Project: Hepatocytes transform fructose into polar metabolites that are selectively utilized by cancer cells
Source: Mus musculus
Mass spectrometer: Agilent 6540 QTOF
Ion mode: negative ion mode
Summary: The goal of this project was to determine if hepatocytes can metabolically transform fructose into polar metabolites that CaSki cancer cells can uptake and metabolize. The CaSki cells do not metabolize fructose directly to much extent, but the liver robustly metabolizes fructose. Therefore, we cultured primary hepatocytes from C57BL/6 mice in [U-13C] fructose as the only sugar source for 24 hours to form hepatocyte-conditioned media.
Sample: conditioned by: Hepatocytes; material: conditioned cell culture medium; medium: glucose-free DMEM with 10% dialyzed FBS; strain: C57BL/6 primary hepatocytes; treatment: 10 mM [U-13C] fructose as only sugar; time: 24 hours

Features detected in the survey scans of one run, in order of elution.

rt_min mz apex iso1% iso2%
0.14 312.915 1.8e3 - -
0.16 95.981 1.0e3 - -
0.16 1156.633 7.5e2 - -
0.17 979.686 1.0e3 - -
0.17 739.770 9.7e2 - -
0.17 580.820 9.7e2 - -
0.17 325.187 8.4e2 - -
0.17 1057.650 8.0e2 - -
0.17 294.182 7.9e2 - -
0.17 754.413 7.2e2 - -
0.17 980.008 7.1e2 - -
0.19 825.062 1.5e3 - -
0.19 1050.324 9.2e2 - -
0.21 1261.932 7.8e2 - -
0.22 166.060 1.4e3 - -
0.24 1155.965 1.1e3 - -
0.24 1301.816 8.3e2 - -
0.24 1226.608 7.9e2 - -
0.24 789.749 7.7e2 - -
0.24 269.945 7.7e2 - -
0.24 1213.601 7.4e2 - -
0.26 980.020 8.5e2 - -
0.26 1232.086 8.5e2 - -
0.26 1311.806 7.1e2 - -
0.27 1222.608 9.6e2 - -
0.27 143.106 8.7e2 - -
0.27 845.736 7.5e2 - -
0.27 172.962 7.5e2 - -
0.29 614.806 1.9e3 - -
0.29 1248.848 8.8e2 - -
0.29 895.705 8.5e2 - -
0.29 1338.051 7.7e2 - -
0.29 1090.135 7.2e2 - -
0.31 772.758 1.1e3 - -
0.32 123.972 1.8e3 - -
0.32 909.035 1.0e3 - -
0.32 931.364 9.5e2 - -
0.32 1190.103 8.9e2 - -
0.32 272.026 8.8e2 - -
0.32 281.253 7.5e2 - -
0.34 277.925 1.3e3 - -
0.34 1179.113 8.0e2 - -
0.34 310.878 7.8e2 - -
0.34 227.201 7.7e2 - -
0.34 860.712 7.2e2 - -
0.36 186.974 1.3e3 - -
0.36 1222.103 1.0e3 - -
0.36 1338.068 8.0e2 - -
0.36 59.002 7.0e2 - -
0.37 428.847 8.9e2 - -
0.39 124.001 2.5e3 - -
0.39 1222.089 8.6e2 - -
0.39 1275.327 8.4e2 - -
0.39 1152.624 7.6e2 - -
0.41 614.812 1.4e3 - -
0.41 1090.147 9.3e2 - -
0.41 896.043 7.7e2 - -
0.41 1481.516 7.5e2 - -
0.42 241.222 8.5e2 - -
0.42 1460.522 8.2e2 - -
0.42 1020.168 7.0e2 - -
0.44 979.345 1.8e3 - -
0.44 116.937 1.1e3 - -
0.44 845.725 9.4e2 - -
0.44 1010.677 8.2e2 - -
0.46 174.960 1.1e3 - -
0.46 719.093 1.1e3 - -
0.46 1258.596 9.9e2 - -
0.46 330.904 7.7e2 - -
0.47 196.943 9.7e2 - -
0.47 1142.934 9.0e2 - -
0.47 1195.852 8.3e2 - -
0.47 461.901 6.8e2 - -
0.49 121.999 8.4e2 - -
0.49 325.192 7.9e2 - -
0.51 719.772 1.7e3 - -
0.51 95.984 9.6e2 - -
0.51 430.844 7.8e2 - -
0.52 348.040 1.9e3 - -
0.52 277.930 1.3e3 - -
0.52 951.186 1.0e3 - -
0.52 280.989 8.5e2 - -
0.52 1120.958 7.3e2 - -
0.56 117.959 6.9e2 - -
0.57 1038.673 1.2e3 - -
0.57 426.843 1.1e3 - -
0.57 131.970 9.6e2 - -
0.57 1338.326 7.5e2 - -
0.59 272.024 7.0e2 - -
0.61 296.911 2.5e3 - -
0.61 194.872 9.0e2 - -
0.61 1143.127 7.2e2 91 -
0.61 1099.649 7.1e2 - -
0.61 1099.952 6.8e2 - -
0.62 124.002 2.3e3 - -
0.62 123.972 1.7e3 - -
0.62 325.186 9.4e2 - -
0.62 1328.562 8.6e2 - -
0.62 178.846 8.4e2 - -
0.62 196.871 8.0e2 - -
0.62 909.365 7.6e2 - -
0.62 910.724 7.4e2 - -
0.64 237.126 7.7e2 - -
0.64 817.406 7.4e2 - -
0.64 1196.102 7.2e2 - -
0.66 878.216 1.2e3 70 -
0.66 428.841 9.8e2 - -
0.66 1169.117 7.8e2 - -
0.66 544.973 6.8e2 - -
0.67 1354.557 8.9e2 - -
0.67 895.718 8.3e2 - -
0.69 1090.145 1.0e3 - -
0.69 494.980 7.7e2 - -
0.69 1143.142 7.0e2 - -
0.71 732.105 1.9e3 - -
0.71 878.720 1.1e3 - -
0.71 99.043 9.5e2 - -
0.71 860.386 9.3e2 - -
0.71 1311.577 9.2e2 - -
0.71 813.744 8.4e2 - -
0.71 91.025 8.2e2 - -
0.71 1195.857 6.8e2 - -
0.72 1155.954 1.1e3 - -
0.72 194.876 9.3e2 - -
0.72 790.074 8.7e2 - -
0.72 1004.172 7.2e2 - -
0.72 874.049 6.9e2 - -
0.74 683.450 1.6e3 - -
0.74 338.914 7.8e2 - -
0.74 838.731 7.7e2 - -
0.76 931.018 1.4e3 - -
0.76 449.867 9.5e2 - -
0.76 135.948 9.3e2 - -
0.76 1338.056 8.7e2 - -
0.76 993.671 8.0e2 - -
0.76 910.708 7.1e2 - -
0.77 1071.986 1.7e3 - -
0.77 878.222 1.2e3 - -
0.77 1014.997 1.2e3 - -
0.77 1037.147 1.2e3 - -
0.77 1195.620 1.2e3 - -
0.77 1002.007 9.0e2 - -
0.77 754.424 8.9e2 - -
0.77 760.758 7.0e2 - -
0.79 1037.319 7.6e2 - -
0.81 613.305 2.2e3 - -
0.81 1038.667 1.1e3 - -
0.81 1120.969 7.4e2 - -
0.81 149.002 6.9e2 - -
0.82 312.918 2.2e3 - -
0.82 1285.089 9.6e2 - -
0.82 718.981 8.9e2 - -
0.82 1143.132 8.2e2 - -
0.82 143.108 7.7e2 - -
0.82 157.127 7.6e2 - -
0.82 325.193 7.2e2 - -
0.82 719.421 6.8e2 - -
0.84 116.939 1.5e3 - -
0.84 898.209 1.2e3 90 -
0.84 1072.319 1.1e3 - -
0.84 426.849 1.0e3 - -
0.84 1301.571 9.5e2 - -
0.84 1085.649 8.4e2 - -
0.84 838.400 8.2e2 - -
0.84 966.686 7.0e2 - -
0.84 485.857 6.9e2 - -
0.86 1195.606 1.3e3 - -
0.86 1311.564 9.6e2 - -
0.86 971.685 8.2e2 - -
0.86 754.417 8.1e2 93 -
0.86 951.699 8.1e2 - -
0.86 1301.583 7.9e2 - -
0.87 772.751 1.4e3 - -
0.87 277.928 1.4e3 - -
0.87 150.098 1.1e3 - -
0.87 1275.082 1.1e3 - -
0.87 227.206 9.8e2 - -
0.87 131.972 9.0e2 - -
0.87 719.101 8.6e2 - -
0.87 1152.621 8.2e2 - -
0.87 1016.691 7.9e2 - -
0.87 1142.947 7.4e2 - -
0.89 123.998 2.5e3 - -
0.89 979.347 1.8e3 - -
0.89 951.685 1.0e3 - -
0.89 1205.614 1.0e3 - -
0.89 178.843 8.3e2 - -
0.89 176.846 7.5e2 - -
0.89 860.721 6.9e2 - -
0.89 281.252 6.8e2 - -
0.91 732.098 2.5e3 - -
0.91 972.688 1.1e3 - -
0.91 878.711 1.1e3 - -
0.91 1001.681 1.0e3 - -
0.91 966.354 1.0e3 - -
0.91 789.740 9.9e2 - -
0.91 1258.602 9.1e2 - -
0.91 1155.962 8.5e2 - -
0.92 166.059 1.6e3 - -
0.92 250.944 1.5e3 - -
0.92 230.983 1.4e3 - -
0.92 944.701 8.7e2 - -
0.92 817.407 8.3e2 - -
0.92 896.051 8.2e2 - -
0.92 194.874 8.1e2 - -
0.92 580.810 8.0e2 - -
0.92 852.733 7.8e2 - -
0.92 1232.085 7.0e2 - -
0.94 580.821 1.2e3 - -
0.94 845.732 1.1e3 - -
0.94 1226.605 1.1e3 - -
0.94 135.952 8.1e2 - -
0.94 364.886 7.2e2 - -
0.94 1015.331 7.2e2 - -
0.94 683.766 7.0e2 - -
0.96 860.052 2.8e3 - -
0.96 825.396 1.4e3 - -
0.96 898.212 1.3e3 - -
0.96 838.391 8.9e2 - -
0.96 1328.076 7.3e2 - -
0.96 1099.634 7.3e2 - -
0.97 696.776 1.4e3 - -
0.97 186.975 1.2e3 - -
0.97 719.088 1.1e3 - -
0.97 428.843 9.3e2 - -
0.97 767.753 9.1e2 - -
0.97 1258.581 7.8e2 - -
0.97 1057.665 7.8e2 - -
0.97 813.742 7.8e2 - -
0.99 580.318 1.4e3 - -
0.99 944.362 1.1e3 - -
0.99 343.903 1.0e3 - -
0.99 61.058 9.3e2 - -
0.99 979.682 9.2e2 - -
0.99 1110.646 8.5e2 - -
1.01 739.266 2.3e3 - -
1.01 825.059 2.0e3 - -
1.01 931.016 1.5e3 - -
1.01 951.712 8.2e2 - -
1.01 1131.639 7.5e2 - -
1.01 1143.112 7.2e2 - -
1.02 287.147 2.9e3 - -
1.02 272.124 1.9e3 - -
1.02 979.351 1.6e3 - -
1.02 895.705 1.1e3 - -
1.04 746.254 1.5e3 - -
1.04 324.980 1.3e3 - -
1.04 802.320 1.3e3 - -
1.04 1109.648 1.1e3 - -
1.04 719.433 9.9e2 - -
1.06 481.333 2.7e3 - -
1.06 489.286 2.2e3 - -
1.06 878.213 1.3e3 - -
1.06 1226.588 8.9e2 - -
1.07 888.572 2.6e3 59 -
1.07 907.544 2.4e3 - -
1.07 395.394 2.3e3 - -
1.07 369.033 2.1e3 - -
1.07 425.366 1.8e3 - -
1.07 857.528 1.8e3 - -
1.07 411.108 1.8e3 - -
1.07 348.042 1.8e3 - -
1.07 368.040 1.6e3 - -
1.07 369.302 1.6e3 - -
1.07 425.262 1.3e3 - -
1.07 95.982 1.3e3 - -
1.07 792.748 1.2e3 - -
1.07 343.896 1.2e3 - -
1.09 371.118 2.8e3 - -
1.09 317.109 2.5e3 - -
1.09 328.239 2.1e3 - -
1.09 409.167 1.6e3 - -
1.09 1076.659 1.3e3 - -
1.09 105.940 1.1e3 - -
1.09 1118.657 7.8e2 - -
1.11 483.181 2.6e3 - -
1.11 313.163 2.6e3 - -
1.11 317.105 2.4e3 - -
1.11 292.162 2.1e3 - -
1.11 305.248 1.2e3 - -
1.11 131.969 1.0e3 - -
1.12 297.250 2.9e3 - -
1.12 267.234 1.9e3 - -
1.12 580.305 1.4e3 - -
1.12 1071.996 1.3e3 - -
1.12 866.719 9.8e2 - -
1.12 982.009 8.1e2 - -
1.14 209.091 2.7e3 - -
1.14 655.429 2.7e3 - -
1.14 353.055 2.5e3 - -
1.14 1175.790 2.3e3 - -
1.14 313.239 1.8e3 - -
1.14 421.130 1.5e3 - -
1.14 1222.611 1.0e3 - -
1.16 686.282 2.7e3 - -
1.16 291.003 2.6e3 - -
1.16 241.063 2.3e3 - -
1.16 641.218 2.2e3 - -
1.16 646.623 2.1e3 - -
1.16 766.547 1.9e3 73 -
1.16 916.606 1.8e3 - -
1.16 381.204 1.7e3 - -
1.16 1173.777 1.6e3 - -
1.16 768.364 1.5e3 - -
1.16 271.231 1.5e3 - -
1.16 909.718 1.2e3 - -
1.16 61.058 1.2e3 - -
1.16 1038.659 1.1e3 - -
1.17 894.597 2.8e3 - -
1.17 165.041 1.8e3 - -
1.17 932.662 1.6e3 - -
1.17 536.510 1.4e3 - -
1.17 217.022 1.4e3 - -
1.17 178.844 1.4e3 - -
1.17 143.035 1.3e3 - -
1.19 868.580 2.7e3 70 -
1.19 866.566 2.4e3 61 -
1.19 498.295 2.4e3 - -
1.19 123.994 2.3e3 - -
1.19 896.611 2.3e3 - -
1.19 844.577 1.9e3 - -
1.19 547.834 1.9e3 - -
1.19 116.937 1.9e3 - -
1.19 794.571 1.9e3 - -
1.19 444.978 1.8e3 - -
1.19 494.973 1.7e3 - -
1.19 823.580 1.3e3 - -
1.19 131.973 1.1e3 - -
1.21 394.980 2.7e3 - -
1.21 818.567 2.4e3 58 -
1.21 503.934 1.8e3 - -
1.21 512.276 1.7e3 - -
1.21 536.924 1.5e3 - -
1.21 926.540 1.3e3 - -
1.21 904.557 1.3e3 - -
1.21 544.982 1.3e3 - -
1.21 393.202 1.3e3 - -
1.21 954.575 1.2e3 - -
1.21 91.024 1.2e3 - -
1.22 607.001 2.9e3 - -
1.22 501.038 2.8e3 - -
1.22 278.252 2.7e3 - -
1.22 672.974 2.5e3 - -
1.22 483.940 2.2e3 - -
1.22 196.987 1.9e3 - -
1.22 794.562 1.6e3 - -
1.22 439.061 1.5e3 - -
1.22 142.018 1.3e3 - -
1.22 594.969 1.3e3 - -
1.22 712.975 1.2e3 - -
1.22 343.902 1.2e3 - -
1.22 1038.653 1.2e3 - -
1.24 437.965 2.5e3 - -
1.24 523.934 2.3e3 - -
1.24 115.041 2.2e3 - -
1.24 277.022 2.1e3 - -
1.24 299.191 1.8e3 - -
1.24 96.982 1.7e3 - -
1.24 180.992 1.2e3 - -
1.24 119.049 9.7e2 - -
1.24 199.011 8.0e2 - -
1.26 470.948 2.7e3 - -
1.26 59.014 2.1e3 - -
1.26 417.973 2.1e3 - -
1.26 501.938 2.1e3 - -
1.26 428.959 1.9e3 - -
1.26 625.010 1.9e3 - -
1.26 791.597 1.9e3 - -
1.26 448.956 1.7e3 - -
1.26 785.550 1.6e3 - -
1.26 201.116 1.6e3 - -
1.26 106.007 1.6e3 - -
1.26 519.041 1.3e3 - -
1.26 788.846 1.1e3 - -
1.26 777.854 1.0e3 - -
1.26 730.979 1.0e3 - -
1.27 85.031 2.2e3 - -
1.27 375.976 2.1e3 - -
1.27 686.989 1.6e3 - -
1.27 448.174 1.5e3 - -
1.27 204.985 1.2e3 - -
1.27 150.096 9.8e2 - -
1.27 169.110 9.3e2 - -
1.29 305.100 1.4e3 - -
1.29 237.933 1.0e3 - -
1.31 613.300 2.5e3 - -
1.31 250.942 1.4e3 - -
1.31 909.708 1.0e3 - -
1.31 1107.300 9.3e2 - -
1.31 97.031 9.1e2 - -
1.31 1177.938 8.6e2 - -
1.32 483.025 1.5e3 - -
1.32 106.005 1.3e3 - -
1.32 696.777 1.1e3 - -
1.32 134.975 9.1e2 - -
1.32 803.079 7.7e2 - -
1.34 604.332 1.3e3 - -
1.34 606.343 1.3e3 - -
1.34 878.708 1.1e3 - -
1.34 121.998 9.2e2 - -
